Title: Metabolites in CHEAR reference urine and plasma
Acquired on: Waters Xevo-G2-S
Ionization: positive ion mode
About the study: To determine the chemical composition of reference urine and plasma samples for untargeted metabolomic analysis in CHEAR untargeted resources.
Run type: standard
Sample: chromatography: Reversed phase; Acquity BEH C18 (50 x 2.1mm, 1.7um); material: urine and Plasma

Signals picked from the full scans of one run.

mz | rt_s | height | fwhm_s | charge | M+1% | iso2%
138.998 | 352 | 4.0e2 | 7 | - | - | -
300.899 | 352 | 2.9e2 | 17 | - | - | -
173.025 | 352 | 2.9e2 | 7 | - | - | -
232.954 | 352 | 2.5e2 | 6 | - | - | -
131.158 | 352 | 2.2e2 | 16 | - | - | -
334.873 | 353 | 5.8e2 | 18 | - | - | -
195.119 | 353 | 3.6e2 | 5 | - | - | -
253.956 | 353 | 3.4e2 | 27 | - | - | -
102.013 | 353 | 3.2e2 | 31 | - | - | -
190.979 | 353 | 2.8e2 | 16 | - | - | -
178.990 | 354 | 7.0e2 | 5 | - | - | -
89.507 | 354 | 4.5e2 | 17 | - | - | -
102.128 | 354 | 4.2e2 | 31 | - | - | -
338.349 | 354 | 4.0e2 | 22 | - | - | -
184.991 | 354 | 3.8e2 | 7 | - | - | -
389.246 | 354 | 2.2e2 | 8 | - | - | -
425.283 | 355 | 5.0e2 | 6 | - | - | -
224.992 | 355 | 4.7e2 | 10 | - | - | -
476.303 | 355 | 4.5e2 | 13 | - | - | -
178.124 | 355 | 4.3e2 | 31 | - | - | -
305.164 | 355 | 4.0e2 | 6 | - | - | -
140.007 | 355 | 3.9e2 | 11 | - | - | -
375.889 | 355 | 3.6e2 | 9 | - | - | -
275.954 | 355 | 3.1e2 | 5 | - | - | -
404.819 | 355 | 2.5e2 | 10 | - | - | -
261.898 | 355 | 2.4e2 | 8 | - | - | -
327.196 | 355 | 2.2e2 | 5 | - | - | -
208.107 | 355 | 2.1e2 | 7 | - | - | -
313.896 | 356 | 3.8e2 | 5 | - | - | -
337.099 | 356 | 3.6e2 | 8 | - | - | -
149.956 | 356 | 2.7e2 | 4 | - | - | -
142.960 | 356 | 2.5e2 | 13 | - | - | -
433.816 | 356 | 2.1e2 | 6 | - | - | -
174.957 | 357 | 7.2e2 | 6 | - | - | -
432.286 | 357 | 4.2e2 | 25 | - | - | -
130.530 | 357 | 3.1e2 | 11 | - | - | -
520.339 | 357 | 2.5e2 | 16 | - | - | -
173.031 | 358 | 5.0e2 | 14 | - | - | -
98.515 | 358 | 3.5e2 | 7 | - | - | -
107.064 | 358 | 2.8e2 | 18 | - | - | -
141.981 | 359 | 5.6e2 | 23 | - | - | -
280.092 | 359 | 4.5e2 | 19 | - | - | -
112.018 | 359 | 3.9e2 | 39 | - | - | -
344.227 | 359 | 3.9e2 | 12 | - | - | -
179.013 | 359 | 2.8e2 | 7 | - | - | -
145.170 | 359 | 2.4e2 | 12 | - | - | -
247.940 | 359 | 1.8e2 | 13 | - | - | -
301.919 | 359 | 1.6e2 | 8 | - | - | -
305.152 | 360 | 7.4e2 | 19 | - | - | -
184.994 | 360 | 7.1e2 | 11 | - | - | -
334.864 | 360 | 4.0e2 | 8 | - | - | -
337.103 | 360 | 4.0e2 | 7 | - | - | -
174.094 | 360 | 3.5e2 | 8 | - | - | -
520.324 | 360 | 2.8e2 | 8 | - | - | -
608.390 | 360 | 2.7e2 | 10 | - | - | -
138.994 | 361 | 6.5e2 | 14 | - | - | -
218.985 | 361 | 5.0e2 | 7 | - | - | -
287.898 | 361 | 3.8e2 | 10 | - | - | -
222.124 | 361 | 3.6e2 | 9 | - | - | -
313.923 | 361 | 3.3e2 | 11 | - | - | -
199.181 | 361 | 3.0e2 | 9 | - | - | -
130.067 | 361 | 2.7e2 | 10 | - | - | -
173.079 | 362 | 4.6e2 | 10 | - | - | -
195.123 | 362 | 3.9e2 | 10 | - | - | -
238.935 | 362 | 2.7e2 | 6 | - | - | -
482.792 | 362 | 2.0e2 | 8 | - | - | -
172.976 | 363 | 5.9e2 | 34 | - | - | -
236.955 | 363 | 5.5e2 | 7 | - | - | -
157.082 | 363 | 5.1e2 | 17 | - | - | -
344.224 | 363 | 5.1e2 | 14 | - | - | -
140.009 | 363 | 4.4e2 | 26 | - | - | -
327.920 | 363 | 2.5e2 | 7 | - | - | -
123.080 | 363 | 2.4e2 | 26 | - | - | -
376.886 | 363 | 2.2e2 | 9 | - | - | -
520.331 | 364 | 4.4e2 | 10 | - | - | -
476.307 | 364 | 4.0e2 | 46 | - | - | -
185.114 | 364 | 3.9e2 | 23 | - | - | -
133.990 | 364 | 3.4e2 | 7 | - | - | -
154.997 | 364 | 3.4e2 | 9 | - | - | -
180.991 | 365 | 6.6e2 | 13 | - | - | -
279.080 | 365 | 6.1e2 | 19 | - | - | -
537.538 | 365 | 5.8e2 | 10 | - | - | -
388.258 | 365 | 5.1e2 | 9 | - | - | -
184.982 | 365 | 5.0e2 | 22 | - | - | -
107.056 | 365 | 3.1e2 | 13 | - | - | -
199.184 | 365 | 3.0e2 | 8 | - | - | -
426.290 | 365 | 2.9e2 | 16 | - | - | -
524.853 | 365 | 2.8e2 | 21 | - | - | -
154.984 | 366 | 4.2e2 | 7 | - | - | -
308.916 | 366 | 4.0e2 | 10 | - | - | -
114.016 | 366 | 3.4e2 | 5 | - | - | -
427.868 | 366 | 3.3e2 | 14 | - | - | -
109.020 | 367 | 6.1e2 | 18 | - | - | -
141.986 | 367 | 5.6e2 | 8 | - | - | -
178.987 | 367 | 5.5e2 | 13 | - | - | -
201.987 | 367 | 4.6e2 | 5 | - | - | -
178.122 | 367 | 3.4e2 | 17 | - | - | -
235.956 | 367 | 2.8e2 | 13 | - | - | -
490.773 | 367 | 2.1e2 | 6 | - | - | -
344.240 | 367 | 1.9e2 | 6 | - | - | -
